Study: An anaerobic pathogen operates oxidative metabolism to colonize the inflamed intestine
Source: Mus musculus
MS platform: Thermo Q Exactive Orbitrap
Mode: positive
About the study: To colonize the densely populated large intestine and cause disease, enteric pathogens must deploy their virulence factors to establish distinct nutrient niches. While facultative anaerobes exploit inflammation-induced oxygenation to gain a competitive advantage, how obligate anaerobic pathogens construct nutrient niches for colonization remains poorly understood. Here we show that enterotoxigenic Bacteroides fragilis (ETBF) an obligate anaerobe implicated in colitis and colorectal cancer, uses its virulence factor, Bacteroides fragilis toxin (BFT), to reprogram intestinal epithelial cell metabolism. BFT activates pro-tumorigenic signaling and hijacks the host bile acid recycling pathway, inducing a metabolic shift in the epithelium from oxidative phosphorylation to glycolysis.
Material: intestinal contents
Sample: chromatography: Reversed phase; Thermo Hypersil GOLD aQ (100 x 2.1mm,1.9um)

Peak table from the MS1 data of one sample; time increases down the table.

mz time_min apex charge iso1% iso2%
118.086 12.56 1.9e6 - - -
74.096 12.60 2.1e6 - - -
118.086 12.60 1.9e6 - - -
517.331 12.60 1.8e6 1 30 4
442.317 12.61 4.1e6 1 26 3
547.305 12.63 2.8e6 1 27 4
486.322 12.63 1.1e6 1 31 5
450.296 12.64 9.1e5 1 24 -
531.310 12.66 8.1e6 1 29 5
496.273 12.66 3.6e6 1 29 4
514.284 12.66 3.5e6 1 29 5
118.086 12.68 1.9e6 - - -
344.280 12.70 2.2e6 1 23 3
74.096 12.73 1.3e6 - - -
83.061 12.74 1.5e6 - - -
450.296 12.74 1.2e6 1 27 4
74.096 12.77 1.4e6 - - -
118.086 12.79 2.1e6 - - -
514.284 12.81 9.9e5 1 29 5
118.086 12.82 2.3e6 - - -
293.042 12.83 8.6e5 1 22 -
74.096 12.83 2.2e6 - - -
862.707 12.84 8.2e5 2 86 -
862.958 12.84 8.9e5 - - -
344.280 12.85 1.9e6 1 22 -
83.061 12.85 1.5e6 - - -
597.288 12.86 3.9e6 1 30 8
630.298 12.89 9.3e5 1 31 10
74.096 12.90 1.8e6 - - -
452.312 12.95 1.0e6 1 25 5
216.196 12.96 1.2e6 1 13 -
517.331 12.96 9.4e5 1 28 19
597.288 12.96 1.5e6 1 28 6
83.061 12.96 1.5e6 - - -
74.096 12.97 1.6e6 - - -
83.061 13.02 1.5e6 - - -
546.310 13.03 2.0e6 1 26 6
563.336 13.03 1.9e6 1 27 4
74.096 13.04 1.5e6 - - -
760.923 13.06 8.3e5 2 90 -
452.312 13.06 9.0e5 1 24 5
90.526 13.07 8.1e5 - - -
74.096 13.07 1.7e6 - - -
118.086 13.07 2.3e6 - - -
514.284 13.07 2.1e6 1 29 6
599.892 13.07 1.5e6 2 62 -
536.266 13.08 1.1e6 1 32 4
494.257 13.09 1.6e6 1 31 5
83.061 13.11 1.7e6 - - -
74.096 13.13 3.7e6 1 5 -
211.133 13.14 7.5e6 1 14 1
500.304 13.15 3.2e6 1 30 5
118.086 13.15 2.2e6 - - -
74.096 13.16 2.3e6 - - -
1031.591 13.16 9.3e5 1 57 23
516.299 13.16 6.9e6 1 30 5
498.289 13.16 6.0e6 1 28 4
480.278 13.16 4.2e6 1 29 4
510.328 13.16 8.8e5 1 29 6
538.281 13.17 1.8e6 1 30 5
83.061 13.17 1.8e6 - - -
118.086 13.17 2.3e6 - - -
74.096 13.17 1.9e6 - - -
464.283 13.18 2.1e6 1 29 7
517.331 13.18 5.0e6 1 28 4
482.294 13.18 1.7e6 1 26 6
452.312 13.18 1.5e6 1 24 6
521.348 13.19 1.8e6 1 32 5
543.330 13.19 1.0e6 1 29 6
503.337 13.19 9.3e5 1 30 8
506.348 13.20 1.6e6 1 34 6
331.248 13.21 1.1e6 1 19 -
118.086 13.23 2.4e6 - - -
191.164 13.24 1.2e6 1 11 -
538.281 13.25 3.1e6 1 28 5
83.061 13.25 1.9e6 - - -
561.357 13.25 1.4e6 1 31 -
480.278 13.25 5.1e6 1 29 5
1048.617 13.25 2.8e6 1 81 -
520.364 13.25 1.1e6 1 31 -
133.329 13.25 9.1e5 - - -
462.267 13.26 2.6e6 1 28 7
87.081 13.26 8.6e5 - - -
118.086 13.28 2.5e6 - - -
84.081 13.35 8.8e6 - - -
84.081 13.35 8.8e6 - - -
346.259 13.35 8.4e5 1 21 -
504.263 13.36 4.7e6 1 26 4
74.096 13.37 1.6e6 - - -
889.457 13.40 1.6e6 3 131 -
369.225 13.41 7.6e6 1 21 2
311.222 13.41 3.8e6 1 19 1
329.232 13.41 1.8e6 1 19 3
293.211 13.41 1.5e6 1 21 -
118.086 13.41 2.4e6 - - -
74.096 13.41 1.6e6 - - -
392.301 13.42 5.4e6 1 21 3
519.332 13.43 1.1e6 1 34 -
118.086 13.43 2.3e6 - - -
118.086 13.45 2.2e6 - - -
